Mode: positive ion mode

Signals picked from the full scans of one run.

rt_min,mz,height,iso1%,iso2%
3.31,205.087,1.8e1,-,-
3.31,186.953,2.4e1,-,-
3.32,195.056,2.7e1,-,-
3.34,604.181,1.5e1,-,-
3.35,261.139,7.2e1,-,-
3.35,265.148,5.2e1,-,-
3.35,605.177,2.0e1,-,-
3.36,209.148,4.5e1,-,-
3.37,190.044,3.3e1,-,-
3.37,346.229,1.6e1,-,-
3.41,599.154,7.6e1,-,-
3.42,551.902,2.2e1,127,-
3.43,395.132,2.8e1,-,-
3.46,788.212,5.0e1,31,-
3.49,279.130,6.3e1,-,-
3.49,583.156,5.9e1,-,-
3.49,130.962,4.1e1,-,-
3.49,162.017,1.8e1,-,-
3.50,612.156,5.5e1,-,-
3.50,374.222,3.9e1,-,-
3.51,113.961,5.1e1,-,-
3.51,473.257,3.0e1,-,-
3.52,433.216,1.6e1,-,-
3.53,141.957,2.4e1,-,-
3.54,417.219,2.9e1,-,-
3.54,458.104,1.9e1,-,-
3.55,279.136,7.9e1,-,-
3.55,457.106,6.6e1,-,-
3.55,595.285,4.9e1,-,-
3.55,113.963,4.8e1,-,-
3.56,117.087,7.9e1,-,-
3.56,127.071,6.3e1,-,-
3.57,363.095,5.9e1,-,-
3.57,111.017,2.7e1,-,-
3.58,157.996,1.7e1,-,-
3.59,115.961,1.4e1,-,-
3.59,293.108,3.8e1,-,-
3.60,1795.319,4.2e1,-,-
3.60,545.105,1.8e1,-,-
3.60,675.078,1.8e1,-,-
3.60,338.539,1.6e1,-,-
3.61,607.590,6.8e1,-,-
3.61,634.055,4.7e1,-,-
3.61,597.124,4.6e1,-,-
3.61,635.066,4.1e1,-,-
3.61,681.050,3.8e1,-,-
3.61,1184.241,3.0e1,-,-
3.61,607.083,2.2e1,-,-
3.61,318.024,2.0e1,-,-
3.62,724.022,2.0e1,-,-
3.62,585.955,1.7e1,-,-
3.63,436.163,3.8e1,-,-
3.64,436.171,4.4e1,-,-
3.64,130.157,4.2e1,-,-
3.64,693.075,1.9e1,-,-
3.65,328.214,1.4e1,-,-
3.66,728.175,2.6e1,-,-
3.67,444.202,5.0e1,-,-
3.67,565.136,2.4e1,-,-
3.69,128.949,4.3e1,-,-
3.71,263.135,3.2e1,-,-
3.73,437.184,6.6e1,-,-
3.75,667.829,4.9e1,-,-
3.75,141.955,2.9e1,-,-
3.75,668.319,2.4e1,-,-
3.75,111.015,2.1e1,-,-
3.77,158.958,8.4e1,-,-
3.77,245.178,7.0e1,-,-
3.77,130.964,4.8e1,-,-
3.77,112.956,1.4e1,-,-
3.78,113.960,4.9e1,-,-
3.79,266.154,2.2e1,-,-
3.80,597.131,5.8e1,-,-
3.81,1742.398,8.1e1,-,-
3.81,1216.193,4.3e1,-,-
3.81,1795.273,2.4e1,-,-
3.81,724.034,2.3e1,-,-
3.81,608.093,7.6e1,36,-
3.81,680.054,6.4e1,-,-
3.81,1184.252,4.4e1,-,-
3.82,207.057,1.9e1,-,-
3.84,318.029,1.7e1,-,-
3.86,338.543,3.3e1,-,-
3.86,302.197,2.2e1,-,-
3.86,634.550,2.0e1,-,-
3.86,634.041,7.6e1,-,-
3.86,635.057,5.7e1,-,-
3.86,1797.322,2.1e1,-,-
3.86,629.115,2.0e1,-,-
3.87,600.088,4.0e1,-,-
3.87,584.787,3.3e1,-,-
3.87,461.091,2.9e1,-,-
3.87,225.143,2.5e1,-,-
3.88,1725.394,6.8e1,-,-
3.88,1201.218,2.7e1,-,-
3.88,599.587,2.5e1,-,-
3.89,1182.187,5.4e1,-,-
3.89,588.128,2.9e1,-,-
3.90,158.955,6.9e1,-,-
3.90,310.033,1.6e1,-,-
